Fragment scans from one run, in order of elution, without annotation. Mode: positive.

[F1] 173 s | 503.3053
| m/z | rel. int. |
|---|---|
| 89.0623 | 10 |
| 133.0838 | 25 |
| 134.0896 | 21 |
| 175.1020 | 8 |
| 177.1178 | 15 |
| 207.1060 | 7 |
| 271.0813 | 23 |
| 283.1059 | 6 |
| 284.1783 | 16 |
| 301.0153 | 8 |
| 301.1424 | 7 |
| 327.2008 | 11 |
| 388.1019 | 8 |
| 389.0914 | 8 |
| 432.0196 | 5 |
| 438.1227 | 7 |
| 441.2501 | 8 |
| 503.3116 | 100 |

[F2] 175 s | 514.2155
| m/z | rel. int. |
|---|---|
| 157.0506 | 43 |
| 158.0562 | 7 |
| 203.0531 | 11 |
| 203.0923 | 27 |
| 231.0526 | 6 |
| 231.0847 | 10 |
| 249.0966 | 100 |
| 250.1000 | 15 |
| 265.1422 | 6 |
| 266.1200 | 16 |
| 267.1538 | 5 |
| 269.1289 | 5 |
| 271.0913 | 5 |
| 279.1484 | 5 |
| 293.0594 | 7 |
| 327.0639 | 5 |
| 392.1307 | 4 |

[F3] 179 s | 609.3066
| m/z | rel. int. |
|---|---|
| 247.8425 | 5 |
| 279.1461 | 2 |
| 297.1475 | 7 |
| 306.9286 | 5 |
| 332.3512 | 2 |
| 337.0272 | 10 |
| 345.1386 | 5 |
| 486.7797 | 4 |
| 537.1270 | 5 |
| 546.9362 | 3 |
| 549.3654 | 3 |
| 555.3061 | 3 |
| 586.1822 | 3 |
| 589.1200 | 6 |
| 590.3561 | 3 |
| 606.3926 | 3 |
| 607.1432 | 3 |
| 609.3151 | 100 |

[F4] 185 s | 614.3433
| m/z | rel. int. |
|---|---|
| 120.0818 | 4 |
| 189.0437 | 4 |
| 223.9955 | 4 |
| 243.1170 | 4 |
| 287.0352 | 3 |
| 307.9058 | 3 |
| 344.1097 | 5 |
| 394.9489 | 3 |
| 419.2206 | 3 |
| 421.1608 | 5 |
| 426.3710 | 4 |
| 437.0871 | 3 |
| 451.2119 | 4 |
| 523.2098 | 5 |
| 597.1951 | 5 |
| 606.9811 | 3 |
| 610.6685 | 3 |
| 614.3419 | 100 |

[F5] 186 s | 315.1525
| m/z | rel. int. |
|---|---|
| 133.0958 | 62 |
| 144.0811 | 51 |
| 173.0765 | 57 |
| 177.1129 | 52 |
| 196.0807 | 85 |
| 207.0600 | 47 |
| 213.0020 | 71 |
| 217.9512 | 41 |
| 221.1388 | 53 |
| 231.0215 | 100 |
| 233.0694 | 59 |
| 253.0896 | 42 |
| 259.0854 | 57 |
| 277.0955 | 35 |
| 287.1509 | 27 |
| 293.1522 | 45 |
| 308.0436 | 28 |
| 313.1446 | 31 |

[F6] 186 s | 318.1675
| m/z | rel. int. |
|---|---|
| 131.0465 | 78 |
| 133.0832 | 54 |
| 167.0661 | 100 |
| 176.9844 | 62 |
| 197.0424 | 49 |
| 199.0887 | 78 |
| 204.9823 | 77 |
| 209.0462 | 75 |
| 225.0266 | 100 |
| 235.0685 | 72 |
| 243.1279 | 74 |
| 255.0295 | 63 |
| 278.0328 | 74 |
| 279.0248 | 49 |
| 318.1628 | 98 |

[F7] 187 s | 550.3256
| m/z | rel. int. |
|---|---|
| 101.0411 | 20 |
| 103.0215 | 28 |
| 105.0050 | 23 |
| 147.0433 | 100 |
| 149.0395 | 21 |
| 189.0941 | 18 |
| 191.0712 | 71 |
| 192.0747 | 26 |
| 235.1022 | 32 |
| 247.9316 | 20 |
| 264.8996 | 23 |
| 369.1930 | 16 |
| 406.9934 | 21 |
| 450.1320 | 17 |
| 497.2784 | 67 |
| 498.2766 | 32 |
| 547.2082 | 29 |
| 550.3176 | 78 |

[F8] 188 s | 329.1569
| m/z | rel. int. |
|---|---|
| 137.0571 | 7 |
| 163.0775 | 4 |
| 193.0473 | 7 |
| 205.0735 | 4 |
| 247.0752 | 4 |
| 249.1073 | 5 |
| 255.1117 | 4 |
| 267.0997 | 5 |
| 275.1173 | 4 |
| 295.1431 | 11 |
| 297.1425 | 7 |
| 301.1319 | 2 |
| 310.2240 | 5 |
| 311.2241 | 4 |
| 313.0722 | 3 |
| 318.6750 | 5 |
| 327.1516 | 4 |
| 329.1579 | 100 |

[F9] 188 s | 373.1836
| m/z | rel. int. |
|---|---|
| 125.0927 | 7 |
| 147.0992 | 11 |
| 193.1546 | 4 |
| 209.1555 | 6 |
| 211.1708 | 15 |
| 233.0673 | 10 |
| 257.1065 | 7 |
| 271.9249 | 4 |
| 332.9309 | 9 |
| 348.1541 | 9 |
| 353.1396 | 9 |
| 371.1685 | 9 |
| 373.1826 | 100 |

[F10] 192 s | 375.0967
| m/z | rel. int. |
|---|---|
| 173.0487 | 100 |
| 188.9809 | 31 |
| 191.0571 | 84 |
| 209.0817 | 47 |
| 257.0736 | 25 |
| 275.0798 | 28 |
| 297.1622 | 31 |
| 301.0600 | 21 |
| 303.0680 | 32 |
| 303.1149 | 56 |
| 326.2168 | 43 |
| 331.1105 | 31 |
| 339.1834 | 40 |
| 349.1120 | 31 |
| 357.0807 | 16 |
| 373.1927 | 31 |
| 373.2331 | 26 |

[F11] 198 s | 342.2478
| m/z | rel. int. |
|---|---|
| 131.1049 | 9 |
| 133.0890 | 5 |
| 162.0718 | 19 |
| 177.1167 | 17 |
| 178.1113 | 8 |
| 181.0560 | 7 |
| 197.0827 | 10 |
| 221.1384 | 7 |
| 239.1480 | 12 |
| 259.0231 | 7 |
| 291.1655 | 7 |
| 309.3133 | 10 |
| 325.0944 | 9 |
| 325.2185 | 100 |
| 326.2234 | 48 |
| 327.1966 | 8 |
| 327.2305 | 6 |
| 342.2480 | 27 |

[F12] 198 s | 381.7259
| m/z | rel. int. |
|---|---|
| 89.0580 | 100 |
| 117.0917 | 25 |
| 133.0808 | 63 |
| 188.1040 | 33 |
| 210.1183 | 23 |
| 221.1493 | 20 |
| 233.0750 | 33 |
| 251.0702 | 19 |
| 251.1227 | 24 |
| 266.1130 | 26 |
| 277.0997 | 28 |
| 283.1759 | 21 |
| 345.0581 | 24 |
| 359.1974 | 42 |
| 370.7361 | 21 |
| 373.2159 | 27 |
| 373.7094 | 25 |
| 380.2115 | 24 |

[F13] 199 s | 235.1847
| m/z | rel. int. |
|---|---|
| 86.0952 | 100 |
| 140.9978 | 12 |
| 162.0035 | 8 |
| 219.0548 | 16 |
| 222.0165 | 13 |
| 229.9955 | 13 |

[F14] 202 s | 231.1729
| m/z | rel. int. |
|---|---|
| 148.0901 | 20 |
| 173.0957 | 12 |
| 205.0441 | 13 |
| 215.0887 | 4 |
| 231.1694 | 100 |

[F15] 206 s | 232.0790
| m/z | rel. int. |
|---|---|
| 111.0459 | 100 |
| 117.0911 | 36 |
| 143.0999 | 41 |
| 155.0268 | 34 |
| 165.0497 | 30 |
| 173.0605 | 28 |
| 183.0274 | 39 |
| 183.0631 | 47 |
| 191.0278 | 40 |
| 191.0612 | 88 |
| 192.0614 | 36 |
| 209.0681 | 63 |
| 209.1065 | 40 |
| 217.0445 | 31 |
| 232.0753 | 24 |

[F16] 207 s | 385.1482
| m/z | rel. int. |
|---|---|
| 181.1243 | 12 |
| 194.0975 | 11 |
| 295.1465 | 12 |
| 297.0952 | 13 |
| 299.0947 | 8 |
| 315.0681 | 14 |
| 327.1987 | 15 |
| 360.1566 | 7 |
| 361.1310 | 9 |
| 365.1516 | 7 |
| 369.1215 | 9 |
| 369.2527 | 10 |
| 385.1527 | 100 |

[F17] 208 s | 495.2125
| m/z | rel. int. |
|---|---|
| 94.0445 | 4 |
| 103.0569 | 4 |
| 137.0612 | 16 |
| 139.0546 | 3 |
| 140.0473 | 3 |
| 151.0382 | 9 |
| 153.0758 | 4 |
| 163.0745 | 5 |
| 169.0547 | 5 |
| 179.0724 | 3 |
| 231.0809 | 3 |
| 243.0689 | 3 |
| 279.1410 | 3 |
| 295.0714 | 3 |
| 297.1481 | 8 |
| 443.1558 | 4 |
| 493.2736 | 3 |
| 495.2118 | 100 |

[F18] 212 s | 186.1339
| m/z | rel. int. |
|---|---|
| 75.0255 | 20 |
| 85.0623 | 7 |
| 107.0454 | 15 |
| 108.0895 | 11 |
| 115.0566 | 14 |
| 121.0627 | 19 |
| 127.0966 | 28 |
| 143.1584 | 6 |
| 145.1042 | 17 |
| 158.1473 | 20 |
| 163.0920 | 14 |
| 163.1156 | 56 |
| 164.1182 | 19 |
| 164.8670 | 4 |
| 181.1249 | 59 |
| 182.0944 | 17 |
| 182.1236 | 16 |
| 186.1310 | 100 |

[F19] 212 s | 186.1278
| m/z | rel. int. |
|---|---|
| 103.0574 | 16 |
| 117.9804 | 13 |
| 127.0942 | 12 |
| 135.0400 | 10 |
| 143.9616 | 11 |
| 145.1050 | 70 |
| 160.0041 | 13 |
| 163.1151 | 100 |
| 164.1230 | 16 |
| 167.1340 | 15 |
| 168.0811 | 16 |
| 169.0924 | 18 |
| 177.0244 | 17 |
| 181.1267 | 57 |
| 186.1252 | 32 |

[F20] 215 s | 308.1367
| m/z | rel. int. |
|---|---|
| 100.1168 | 15 |
| 157.0521 | 100 |
| 174.0591 | 18 |
| 178.0958 | 11 |
| 203.0928 | 57 |
| 204.0877 | 18 |
| 237.1026 | 17 |
| 239.0926 | 8 |
| 241.0374 | 8 |
| 249.1050 | 19 |
| 261.1113 | 20 |
| 264.1198 | 20 |
| 273.0869 | 16 |
| 273.1658 | 12 |
| 274.1001 | 15 |
| 289.1668 | 10 |
| 291.1695 | 10 |
| 292.1084 | 16 |

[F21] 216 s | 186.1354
| m/z | rel. int. |
|---|---|
| 128.9514 | 15 |
| 145.1035 | 7 |
| 163.1148 | 100 |
| 163.8046 | 11 |
| 163.9413 | 11 |
| 164.1161 | 10 |
| 167.1040 | 11 |
| 168.8794 | 8 |
| 169.0839 | 7 |
| 177.0142 | 5 |
| 181.1229 | 24 |
| 181.9466 | 9 |
| 182.1251 | 4 |

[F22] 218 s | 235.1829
| m/z | rel. int. |
|---|---|
| 86.0974 | 10 |
| 162.1042 | 2 |
| 192.9460 | 2 |
| 194.9789 | 2 |
| 196.0158 | 2 |
| 201.9286 | 2 |
| 217.1093 | 2 |
| 219.1148 | 2 |
| 235.1817 | 100 |

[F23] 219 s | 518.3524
| m/z | rel. int. |
|---|---|
| 123.0773 | 6 |
| 131.0667 | 5 |
| 131.1043 | 8 |
| 133.0849 | 6 |
| 175.1424 | 4 |
| 176.1411 | 7 |
| 177.1164 | 5 |
| 231.0958 | 7 |
| 283.1865 | 5 |
| 325.2181 | 6 |
| 331.1519 | 7 |
| 370.1259 | 4 |
| 372.9974 | 6 |
| 373.8799 | 4 |
| 459.2925 | 5 |
| 501.3240 | 30 |
| 502.3363 | 14 |
| 518.3546 | 100 |

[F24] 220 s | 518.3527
| m/z | rel. int. |
|---|---|
| 89.0583 | 18 |
| 133.0907 | 38 |
| 161.1210 | 10 |
| 193.0780 | 8 |
| 205.1432 | 11 |
| 261.1817 | 11 |
| 262.0667 | 9 |
| 281.1930 | 10 |
| 282.1975 | 10 |
| 298.8979 | 10 |
| 324.9398 | 12 |
| 335.0425 | 10 |
| 349.1901 | 9 |
| 371.2255 | 11 |
| 473.2401 | 12 |
| 501.3344 | 33 |
| 502.3248 | 9 |
| 518.3500 | 100 |

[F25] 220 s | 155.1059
| m/z | rel. int. |
|---|---|
| 85.0276 | 18 |
| 95.0872 | 44 |
| 99.0485 | 16 |
| 109.1025 | 24 |
| 112.0510 | 25 |
| 113.0591 | 16 |
| 137.0970 | 52 |
| 155.1084 | 100 |

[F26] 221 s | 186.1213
| m/z | rel. int. |
|---|---|
| 97.0443 | 27 |
| 99.0626 | 16 |
| 145.1076 | 15 |
| 163.1149 | 100 |
| 163.8288 | 4 |
| 165.1183 | 22 |
| 181.1289 | 21 |
| 182.1193 | 19 |

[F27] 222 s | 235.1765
| m/z | rel. int. |
|---|---|
| 86.0973 | 100 |
| 125.0377 | 11 |
| 165.0219 | 18 |
| 210.9569 | 16 |

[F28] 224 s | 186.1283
| m/z | rel. int. |
|---|---|
| 127.0919 | 7 |
| 129.0890 | 11 |
| 145.1048 | 15 |
| 162.0013 | 13 |
| 163.1161 | 100 |
| 164.1201 | 11 |
| 177.0196 | 18 |
| 181.1256 | 66 |

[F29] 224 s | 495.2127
| m/z | rel. int. |
|---|---|
| 76.8747 | 3 |
| 137.0594 | 20 |
| 149.0724 | 9 |
| 163.0726 | 16 |
| 181.0616 | 7 |
| 227.0572 | 7 |
| 260.2181 | 6 |
| 284.8425 | 7 |
| 477.2044 | 70 |
| 478.2014 | 31 |
| 493.1831 | 7 |
| 495.2143 | 100 |

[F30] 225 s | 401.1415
| m/z | rel. int. |
|---|---|
| 313.1238 | 100 |
| 314.1299 | 21 |
| 315.1238 | 5 |
| 359.1270 | 7 |
| 399.0887 | 4 |
| 401.1421 | 73 |

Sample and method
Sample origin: Homo sapiens
MS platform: maXis
Preparation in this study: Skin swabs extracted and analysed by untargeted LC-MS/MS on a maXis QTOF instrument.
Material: skin swab
Clinical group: psoriasis
Data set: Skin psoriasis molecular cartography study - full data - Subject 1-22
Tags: Skin, Psoriasis
